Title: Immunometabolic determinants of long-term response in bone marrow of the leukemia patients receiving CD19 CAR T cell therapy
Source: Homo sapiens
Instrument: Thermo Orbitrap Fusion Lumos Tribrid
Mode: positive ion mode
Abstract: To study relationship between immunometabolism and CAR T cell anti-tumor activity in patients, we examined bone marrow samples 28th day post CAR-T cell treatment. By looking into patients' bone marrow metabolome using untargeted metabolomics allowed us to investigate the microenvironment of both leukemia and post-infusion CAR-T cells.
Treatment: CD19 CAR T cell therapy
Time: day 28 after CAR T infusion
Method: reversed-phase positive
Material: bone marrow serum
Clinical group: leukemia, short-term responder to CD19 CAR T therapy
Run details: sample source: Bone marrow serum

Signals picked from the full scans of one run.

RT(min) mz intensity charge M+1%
12.69 579.4597 7.5e5 - -
12.69 876.8735 7.4e5 - -
12.69 467.2253 7.0e5 - -
12.69 460.2704 6.4e5 - -
12.69 818.8329 6.0e5 - -
12.69 548.3431 6.0e5 - -
12.69 479.2620 5.9e5 - -
12.70 341.1948 8.5e5 - -
12.70 355.1732 7.7e5 - -
12.70 425.1784 7.5e5 - -
12.71 334.1861 1.5e6 - -
12.71 283.1536 7.8e5 - -
12.71 380.1678 6.9e5 - -
12.71 497.2360 6.4e5 - -
12.72 179.1067 1.3e6 - -
12.72 111.0804 1.0e6 - -
12.72 339.1414 1.0e6 - -
12.72 325.2007 7.9e5 - -
12.72 269.1380 6.9e5 - -
12.72 511.2512 6.8e5 - -
12.72 313.1637 6.4e5 - -
12.72 381.1521 6.4e5 - -
12.72 228.1960 6.3e5 - -
12.72 195.1380 6.1e5 - -
12.72 603.4958 5.8e5 - -
12.72 427.1942 5.8e5 - -
12.73 619.4908 4.7e6 1 39
12.73 137.0961 1.9e6 - -
12.73 139.0753 1.7e6 - -
12.73 121.1012 1.7e6 - -
12.73 290.1601 1.6e6 - -
12.73 411.1993 1.6e6 - -
12.73 274.1650 1.4e6 - -
12.73 1148.3235 1.4e6 - -
12.73 390.2124 1.2e6 - -
12.73 383.1678 1.1e6 - -
12.73 1147.3266 1.0e6 - -
12.73 1298.3598 1.0e6 - -
12.73 119.0855 9.2e5 - -
12.73 409.1835 8.7e5 - -
12.73 153.0910 8.7e5 - -
12.73 1220.3437 8.7e5 - -
12.73 346.1860 8.5e5 - -
12.73 109.1011 8.2e5 - -
12.73 617.4754 8.2e5 - -
12.73 177.1274 8.2e5 - -
12.73 109.0648 7.7e5 - -
12.73 413.2155 7.7e5 - -
12.73 771.7947 7.6e5 - -
12.73 591.4600 7.0e5 - -
12.73 377.2360 6.9e5 - -
12.73 337.1259 6.8e5 - -
12.73 147.1168 6.8e5 - -
12.73 309.1685 6.8e5 - -
12.73 193.1223 6.6e5 - -
12.73 181.1224 6.5e5 - -
12.73 125.0597 6.5e5 - -
12.73 381.2263 6.3e5 - -
12.73 446.2386 6.2e5 - -
12.73 351.2155 6.1e5 - -
12.73 351.1415 6.1e5 - -
12.73 147.0804 6.0e5 - -
12.73 125.0960 5.9e5 - -
12.73 197.1172 5.7e5 - -
12.74 1294.3625 1.5e6 - -
12.74 377.1665 1.4e6 - -
12.74 601.4802 1.2e6 1 45
12.74 1222.3426 1.2e6 1 73
12.74 445.1777 9.9e5 - -
12.74 455.2253 8.9e5 - -
12.74 297.1315 8.3e5 - -
12.74 439.1940 7.6e5 - -
12.74 911.2552 6.6e5 - -
12.74 327.1790 6.4e5 - -
12.74 255.1226 5.9e5 - -
12.75 647.4582 8.4e5 - -
12.75 383.2044 1.1e6 - -
12.75 469.2409 9.9e5 - -
12.75 135.1168 6.5e5 - -
12.75 343.1736 6.0e5 - -
12.75 399.2366 5.8e5 - -
12.76 353.1572 1.9e6 - -
12.76 295.1155 1.3e6 - -
12.76 183.1017 9.1e5 - -
12.76 114.0913 7.6e5 - -
12.76 155.1066 7.4e5 - -
12.76 281.1368 6.3e5 - -
12.77 169.0859 1.8e6 - -
12.77 397.2205 7.2e5 - -
12.77 133.1011 7.2e5 - -
12.77 481.2408 7.0e5 - -
12.77 399.1994 6.7e5 - -
12.77 211.1329 6.6e5 - -
12.77 159.1168 6.4e5 - -
12.77 121.0648 6.1e5 - -
12.77 253.1431 6.1e5 - -
12.77 379.2099 5.9e5 - -
12.78 908.2579 3.5e6 1 62
12.78 804.8167 1.4e6 1 61
12.78 337.1625 1.4e6 - -
12.78 425.2149 1.3e6 - -
12.78 1146.3260 7.5e5 - -
12.78 481.2779 7.3e5 - -
12.78 750.5427 6.9e5 - -
12.78 262.1438 6.5e5 - -
12.79 451.2307 5.8e5 - -
12.80 341.1574 8.9e5 - -
12.81 453.2465 7.1e5 - -
12.82 906.2586 4.8e6 1 87
12.82 397.1834 1.3e6 - -
12.82 497.2724 1.0e6 - -
12.82 460.2036 8.5e5 - -
12.82 339.1785 7.1e5 - -
12.83 439.2305 1.3e6 - -
12.83 423.1993 8.4e5 - -
12.83 365.1570 7.1e5 - -
12.83 766.5351 6.8e5 - -
12.83 465.2462 6.2e5 - -
12.83 407.2044 5.9e5 - -
12.84 351.1780 1.3e6 - -
12.84 365.1938 8.9e5 - -
12.85 323.1467 1.8e6 - -
12.85 395.2047 1.1e6 - -
12.85 309.1312 1.1e6 - -
12.85 483.2566 8.8e5 - -
12.85 437.2148 7.6e5 - -
12.85 279.1204 7.6e5 - -
12.85 425.2519 7.6e5 - -
12.85 423.2360 6.9e5 - -
12.85 385.1836 6.8e5 - -
12.85 1075.3055 6.2e5 - -
12.85 495.2569 6.0e5 - -
12.87 295.1524 7.8e5 - -
12.89 325.1627 1.1e6 - -
12.89 367.2098 7.9e5 - -
12.89 769.5568 6.0e5 - -
12.89 145.9855 6.0e5 - -
12.90 353.1943 8.5e5 - -
12.91 760.2207 6.2e5 - -
12.92 173.2013 1.2e6 - -
12.93 807.5726 2.5e6 - -
12.93 1073.3088 9.6e5 1 106
12.93 740.5222 9.3e5 1 52
12.93 118.1226 8.0e5 - -
12.93 764.5231 7.5e5 - -
12.93 329.1576 6.6e5 - -
12.93 202.2165 4.0e6 1 16
12.93 701.5596 1.4e6 1 55
12.93 186.2217 1.3e6 - -
12.93 768.5534 1.3e6 - -
12.93 790.5382 7.9e5 - -
12.93 262.1802 7.2e5 - -
12.94 130.1590 2.7e6 - -
12.94 145.1699 2.2e6 - -
12.94 783.5723 1.5e6 1 53
12.94 311.1470 1.5e6 - -
12.94 804.5519 1.4e6 1 53
12.94 758.2218 1.0e6 - -
12.94 369.1888 9.0e5 - -
12.94 1072.3085 8.5e5 - -
12.94 213.1133 8.0e5 - -
12.94 158.9640 7.8e5 - -
12.94 778.5371 6.7e5 - -
12.94 125.0709 6.3e5 - -
12.94 356.1682 5.8e5 - -
12.95 138.0913 4.0e6 - -
12.95 226.9516 1.9e6 - -
12.95 220.1334 1.5e6 - -
12.95 780.5532 1.5e6 1 45
12.95 222.1491 1.5e6 - -
12.95 808.5798 1.3e6 - -
12.95 308.1859 1.3e6 - -
12.95 756.5537 1.2e6 1 45
12.95 178.1227 1.1e6 - -
12.95 128.1433 1.1e6 - -
12.95 828.5520 1.1e6 1 48
12.95 776.2324 9.8e5 - -
12.95 525.3747 9.5e5 - -
12.95 518.3222 9.1e5 - -
12.95 546.3545 8.9e5 - -
12.95 238.1439 8.3e5 - -
12.95 204.1383 7.3e5 - -
12.95 156.1383 5.9e5 - -
12.96 250.1439 3.4e6 - -
12.96 180.1020 3.0e6 - -
12.96 490.2799 2.5e6 - -
12.96 165.1134 2.2e6 - -
12.96 234.1490 2.2e6 - -
12.96 761.5884 1.7e6 1 29
12.96 272.1499 1.6e6 - -
12.96 274.2741 1.1e6 - -
12.96 152.1070 1.0e6 - -
12.96 758.5682 9.6e5 - -
12.96 208.1332 8.3e5 - -
12.96 230.1400 7.9e5 - -
12.96 280.1540 6.5e5 - -
12.97 224.1283 2.0e6 - -
12.99 663.6773 4.6e6 - -
12.99 481.8448 4.2e6 - -
12.99 443.8123 3.6e6 - -
